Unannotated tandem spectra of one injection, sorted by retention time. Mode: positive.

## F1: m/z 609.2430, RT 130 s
274.1078[13.8] / 445.1828[55.8] / 446.1846[14.2] / 459.1970[15.3] / 461.1772[43.1] / 477.2110[23.0] / 577.2254[100.0] / 578.2288[33.9] / 591.2410[14.2] / 609.2515[64.2]

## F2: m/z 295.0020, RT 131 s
136.0631[100.0] / 137.0648[13.0] / 205.0526[12.9] / 221.0452[12.8] / 232.0942[7.4] / 249.0382[26.0] / 257.1212[26.4] / 262.0698[8.8] / 264.0864[8.0] / 267.0499[23.1]

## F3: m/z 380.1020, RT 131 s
204.0894[11.0] / 216.0882[100.0] / 217.0898[16.5] / 240.0873[7.8] / 246.0986[13.2] / 258.0981[7.6] / 286.0934[66.9] / 287.0964[16.4] / 347.1105[7.8] / 361.1250[9.0]

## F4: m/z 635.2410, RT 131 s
162.0565[8.5] / 332.0331[11.7] / 452.1941[19.1] / 518.1774[12.2] / 535.1936[55.9] / 536.1962[18.0] / 537.1979[8.7] / 617.2326[69.6] / 618.2392[24.0] / 635.2459[100.0]

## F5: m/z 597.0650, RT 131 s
136.0611[94.2] / 184.1701[79.4] / 216.1198[98.4] / 262.1315[71.6] / 298.1989[100.0] / 332.0354[71.4] / 463.1927[69.0] / 464.1870[72.8] / 465.1992[86.4] / 558.0840[83.3]

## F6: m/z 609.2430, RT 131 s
332.0315[19.2] / 445.1815[29.8] / 459.1986[20.4] / 461.1841[13.3] / 477.2120[38.7] / 478.2126[12.1] / 479.1903[16.5] / 577.2243[38.9] / 591.2386[34.6] / 609.2498[100.0]

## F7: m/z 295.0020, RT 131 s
136.0618[100.0] / 137.0652[8.9] / 205.0492[7.6] / 221.0436[8.0] / 233.0435[4.7] / 249.0401[19.4] / 254.0104[9.2] / 257.1178[4.3] / 264.0878[6.8] / 267.0493[13.9]

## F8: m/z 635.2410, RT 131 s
162.0568[13.6] / 332.0345[11.0] / 434.1794[18.5] / 452.1975[21.6] / 518.1681[12.5] / 535.1910[67.7] / 536.2008[14.5] / 617.2383[87.4] / 618.2385[23.9] / 635.2473[100.0]

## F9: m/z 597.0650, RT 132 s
136.0629[100.0] / 184.1705[52.6] / 216.1222[61.7] / 332.0348[50.4] / 397.1520[34.3] / 433.1699[30.1] / 442.1664[50.9] / 445.1749[27.9] / 465.2021[36.9] / 499.1603[35.0]

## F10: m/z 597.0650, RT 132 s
136.0627[100.0] / 216.1260[34.3] / 298.1988[33.8] / 332.0342[30.2] / 397.1436[31.5] / 465.1953[53.5] / 471.0212[26.5] / 499.1371[52.5] / 555.0975[24.7] / 578.2271[27.2]

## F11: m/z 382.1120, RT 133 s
180.0641[17.3] / 225.0729[12.4] / 237.1057[14.1] / 251.0497[22.1] / 270.1062[15.5] / 282.0969[38.8] / 350.1209[100.0] / 351.1214[21.3] / 364.1374[35.4] / 365.1333[14.9]

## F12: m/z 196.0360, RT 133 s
113.9640[7.3] / 136.0616[10.9] / 138.0654[13.3] / 150.0791[7.3] / 152.0573[9.9] / 169.0725[8.9] / 169.1335[6.3] / 178.0737[100.0] / 179.0602[7.2] / 179.0760[8.7]

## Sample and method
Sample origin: Lecanicillium psalliotae
Mass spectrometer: Xevo TQ MS
Sample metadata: medium: brown rice; strain: H35
Data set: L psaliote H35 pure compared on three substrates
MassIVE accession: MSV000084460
